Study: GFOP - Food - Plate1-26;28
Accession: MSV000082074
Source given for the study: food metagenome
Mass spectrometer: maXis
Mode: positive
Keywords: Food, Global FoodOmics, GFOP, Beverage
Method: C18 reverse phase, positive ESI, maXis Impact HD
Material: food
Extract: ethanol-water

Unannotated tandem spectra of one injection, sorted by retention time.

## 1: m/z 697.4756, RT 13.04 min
strong (>30%): 575.5043
medium (5-30%): 183.0413 239.2374 263.2367 313.2745 337.2747 576.5066 601.5200 602.5234
weak (<5%): 81.0710 95.0870 109.1025 121.1036 123.1174 133.1022 135.1165 137.1319 148.9987 155.0111 161.1333 245.2280 339.2893 571.4691 573.4874 597.4862 599.5057 695.4607 697.4765

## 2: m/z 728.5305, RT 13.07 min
strong (>30%): 599.5037 601.5195 602.5230
medium (5-30%): 95.0868 148.9979 183.0430 263.2377 265.2529 337.2740 339.2898 600.5068 603.5275 725.4996
weak (<5%): 81.0718 109.1021 121.1022 123.1170 135.1174 137.1326 149.1331 155.0106 163.1490 175.1485 201.0542 245.2272 264.2410 338.2780 577.5110

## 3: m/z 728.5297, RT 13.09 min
strong (>30%): 599.5033 601.5190 602.5228
medium (5-30%): 148.9975 183.0424 263.2379 265.2519 337.2740 339.2903 600.5065 603.5261 725.5010
weak (<5%): 81.0718 95.0866 109.1019 121.1013 123.1173 135.1175 137.1330 147.1184 149.1329 155.0113 163.1492 245.2254 247.2434 264.2414 338.2789 577.5125

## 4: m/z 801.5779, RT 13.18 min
strong (>30%): 101.0722 184.0737
medium (5-30%): 102.0745 146.9822 185.0769 538.5206 575.4995 597.4904 619.4681 620.4767 743.4620 744.4548 798.5674 801.5832
weak (<5%): 283.0116 300.2887 337.2816 539.5144 576.5078 598.4858 799.4922 799.5592

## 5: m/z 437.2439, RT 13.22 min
strong (>30%): 136.9317 154.9416 172.9513 190.9623 228.9781 256.9735 298.9844 316.9943 335.0060
medium (5-30%): 81.0719 95.0881 109.1020 192.9562 195.0187 208.9738 210.9672 212.9489 214.9639 220.9543 230.9573 232.9731 238.9634 246.9884 263.2321 280.9707 318.0015 337.2060 353.0164

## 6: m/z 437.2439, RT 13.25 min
strong (>30%): 136.9309 154.9425 172.9531 190.9633 228.9790 298.9845 316.9939
medium (5-30%): 95.0870 109.1033 137.1321 149.1337 208.9755 210.9688 212.9465 214.9630 216.9811 230.9570 232.9715 238.9655 246.9899 256.9745 263.2384 274.9862 280.9746 313.2737 335.0034 337.2045 391.0289
